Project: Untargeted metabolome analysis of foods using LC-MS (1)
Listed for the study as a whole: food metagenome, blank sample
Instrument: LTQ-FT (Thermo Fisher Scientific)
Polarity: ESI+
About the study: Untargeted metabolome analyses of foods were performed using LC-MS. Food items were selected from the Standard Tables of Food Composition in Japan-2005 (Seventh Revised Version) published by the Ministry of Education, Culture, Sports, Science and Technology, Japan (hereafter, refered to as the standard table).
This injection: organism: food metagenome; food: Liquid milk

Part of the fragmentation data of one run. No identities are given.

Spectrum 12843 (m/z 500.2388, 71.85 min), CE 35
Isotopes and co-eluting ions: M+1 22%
(171.973 8)  (289.078 11)  (347.070 17)  (379.438 24)  (386.907 10)  (425.018 11)  (440.318 23)  (444.482 8)  (446.103 27)  (450.970 24)  (456.275 100)  (463.983 14)  (480.374 22)  (482.417 45)

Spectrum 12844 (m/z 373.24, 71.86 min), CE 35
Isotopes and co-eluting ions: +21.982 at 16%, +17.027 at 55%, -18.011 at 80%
(109.020 11)  (132.990 16)  (232.968 19)  (263.017 8)  (279.200 77)  (282.802 66)  (314.232 24)  (315.277 14)  (327.177 17)  (336.394 27)  (337.245 32)  (343.986 31)  (349.145 16)  (355.414 100)

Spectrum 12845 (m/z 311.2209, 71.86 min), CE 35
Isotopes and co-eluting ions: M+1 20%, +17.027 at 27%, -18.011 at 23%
(94.901 3)  (129.989 3)  (130.930 2)  (143.166 3)  (153.000 3)  (156.880 2)  (190.932 5)  (197.214 5)  (227.090 3)  (253.307 4)  (269.219 3)  (275.151 14)  (293.228 100)

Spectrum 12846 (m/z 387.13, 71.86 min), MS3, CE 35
(119.179 16)  (127.048 51)  (145.131 5)  (188.959 7)  (203.209 6)  (215.216 5)  (223.339 13)  (233.033 22)  (245.170 28)  (262.981 25)  (265.221 53)  (281.103 100)  (345.808 3)  (369.310 8)

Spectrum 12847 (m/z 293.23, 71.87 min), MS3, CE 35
(77.276 7)  (108.898 34)  (132.928 27)  (136.806 28)  (139.064 15)  (149.100 31)  (155.249 100)  (160.432 7)  (164.991 13)  (233.142 10)  (235.066 47)  (257.285 15)  (265.527 6)  (275.143 78)

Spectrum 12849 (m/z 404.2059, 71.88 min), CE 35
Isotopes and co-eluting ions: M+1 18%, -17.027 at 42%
(145.035 6)  (186.904 8)  (263.108 3)  (327.221 6)  (328.969 3)  (337.153 10)  (355.196 34)  (387.147 100)

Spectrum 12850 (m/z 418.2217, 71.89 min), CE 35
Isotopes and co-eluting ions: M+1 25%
(262.997 2)  (281.117 3)  (355.267 3)  (369.245 8)  (387.085 100)  (408.781 2)

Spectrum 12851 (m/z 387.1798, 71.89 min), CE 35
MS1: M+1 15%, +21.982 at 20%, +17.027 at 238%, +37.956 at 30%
(118.966 18)  (137.095 17)  (173.030 11)  (199.023 12)  (221.131 10)  (243.178 7)  (262.925 36)  (265.079 22)  (281.168 100)  (323.325 7)  (330.098 15)  (351.059 11)  (369.149 60)  (378.372 10)

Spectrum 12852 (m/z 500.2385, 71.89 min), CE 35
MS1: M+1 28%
(191.143 59)  (400.974 100)  (463.856 92)  (482.282 56)

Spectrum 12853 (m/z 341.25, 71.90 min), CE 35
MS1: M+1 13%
(130.824 2)  (169.073 2)  (216.975 6)  (245.143 6)  (247.223 4)  (305.264 8)  (323.272 100)

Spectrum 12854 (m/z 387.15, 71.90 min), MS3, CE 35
(118.961 9)  (126.987 33)  (145.289 23)  (185.015 10)  (232.934 33)  (245.181 6)  (262.969 79)  (265.079 71)  (281.048 100)  (355.934 13)  (369.178 34)

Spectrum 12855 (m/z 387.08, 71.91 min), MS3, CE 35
(126.739 28)  (137.215 6)  (141.818 4)  (144.787 3)  (157.474 3)  (172.881 13)  (203.221 3)  (233.086 21)  (245.005 31)  (263.201 37)  (265.280 34)  (281.213 100)  (368.845 3)

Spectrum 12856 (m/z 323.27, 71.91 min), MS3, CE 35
(105.096 44)  (106.950 35)  (108.964 85)  (141.005 30)  (149.077 45)  (165.355 49)  (196.884 76)  (209.401 55)  (245.237 63)  (285.488 71)  (287.101 53)  (295.268 46)  (305.378 100)  (307.286 30)

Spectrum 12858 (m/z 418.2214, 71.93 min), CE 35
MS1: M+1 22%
(267.008 2)  (281.042 9)  (369.279 3)  (387.121 100)

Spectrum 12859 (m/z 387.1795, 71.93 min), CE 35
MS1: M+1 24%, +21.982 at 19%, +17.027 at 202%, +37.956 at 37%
(118.959 6)  (185.033 4)  (203.240 4)  (211.148 4)  (216.945 6)  (223.115 5)  (233.061 36)  (244.964 17)  (263.021 48)  (265.180 40)  (281.127 100)  (350.772 6)  (359.304 8)  (369.329 43)

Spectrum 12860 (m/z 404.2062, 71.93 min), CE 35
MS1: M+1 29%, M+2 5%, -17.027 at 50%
(225.039 11)  (261.184 8)  (268.070 17)  (356.426 16)  (382.347 25)  (387.744 48)  (388.368 100)

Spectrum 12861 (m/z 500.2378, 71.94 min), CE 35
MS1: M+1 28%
(343.276 63)  (370.142 16)  (383.723 81)  (387.014 43)  (454.359 58)  (465.276 42)  (482.204 100)

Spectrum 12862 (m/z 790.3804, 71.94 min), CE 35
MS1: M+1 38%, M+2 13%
(545.631 35)  (677.572 10)  (702.560 36)  (743.857 100)  (753.631 20)

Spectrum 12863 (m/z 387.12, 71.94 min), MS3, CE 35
(119.086 12)  (126.924 25)  (136.313 7)  (141.126 5)  (144.803 10)  (166.934 6)  (214.583 7)  (232.996 19)  (244.974 14)  (262.981 73)  (265.174 23)  (281.098 100)  (283.161 9)  (369.222 28)

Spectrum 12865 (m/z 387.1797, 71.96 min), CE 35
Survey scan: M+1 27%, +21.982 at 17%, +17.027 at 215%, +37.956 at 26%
(119.149 17)  (126.992 18)  (145.013 8)  (203.214 12)  (233.150 16)  (244.918 11)  (263.047 32)  (265.101 18)  (281.124 100)  (282.978 4)  (295.268 5)  (299.359 4)  (357.237 5)  (369.206 36)

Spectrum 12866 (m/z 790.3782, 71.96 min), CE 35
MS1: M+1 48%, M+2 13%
(419.285 80)  (518.509 100)  (616.536 33)  (786.872 68)

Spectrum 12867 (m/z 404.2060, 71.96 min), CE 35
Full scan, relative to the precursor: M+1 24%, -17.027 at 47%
(240.168 3)  (289.203 3)  (355.995 4)  (388.080 100)

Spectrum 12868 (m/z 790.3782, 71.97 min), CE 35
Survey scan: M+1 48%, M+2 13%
(471.260 100)  (745.604 28)

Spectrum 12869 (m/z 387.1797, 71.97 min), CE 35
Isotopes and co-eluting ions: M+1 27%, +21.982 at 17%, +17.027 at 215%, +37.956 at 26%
(119.069 33)  (136.974 27)  (145.009 35)  (234.072 30)  (245.980 44)  (262.981 50)  (264.208 50)  (266.251 54)  (281.126 58)  (282.141 88)  (352.980 36)  (357.424 17)  (370.194 100)  (371.065 38)

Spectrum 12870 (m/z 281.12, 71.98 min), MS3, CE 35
(96.776 8)  (109.205 6)  (118.976 21)  (127.138 17)  (137.071 7)  (144.923 23)  (214.418 13)  (244.217 7)  (244.882 8)  (263.182 100)

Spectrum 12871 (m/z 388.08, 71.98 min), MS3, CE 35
(118.877 19)  (126.982 27)  (232.299 16)  (233.808 30)  (246.066 37)  (264.063 31)  (266.159 75)  (282.133 100)  (369.670 20)

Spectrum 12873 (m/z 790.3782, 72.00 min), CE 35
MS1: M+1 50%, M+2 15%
(447.703 53)  (650.628 100)

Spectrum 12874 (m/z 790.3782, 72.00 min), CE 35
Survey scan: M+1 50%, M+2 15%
(402.505 97)  (773.369 100)

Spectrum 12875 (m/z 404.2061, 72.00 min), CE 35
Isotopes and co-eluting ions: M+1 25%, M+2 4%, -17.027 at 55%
(304.083 2)  (356.196 4)  (370.314 3)  (387.264 12)  (388.104 100)  (388.945 4)

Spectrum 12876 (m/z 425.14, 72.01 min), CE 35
(165.041 21)  (196.824 26)  (206.238 31)  (220.043 17)  (237.165 52)  (326.249 45)  (379.275 50)  (407.284 100)
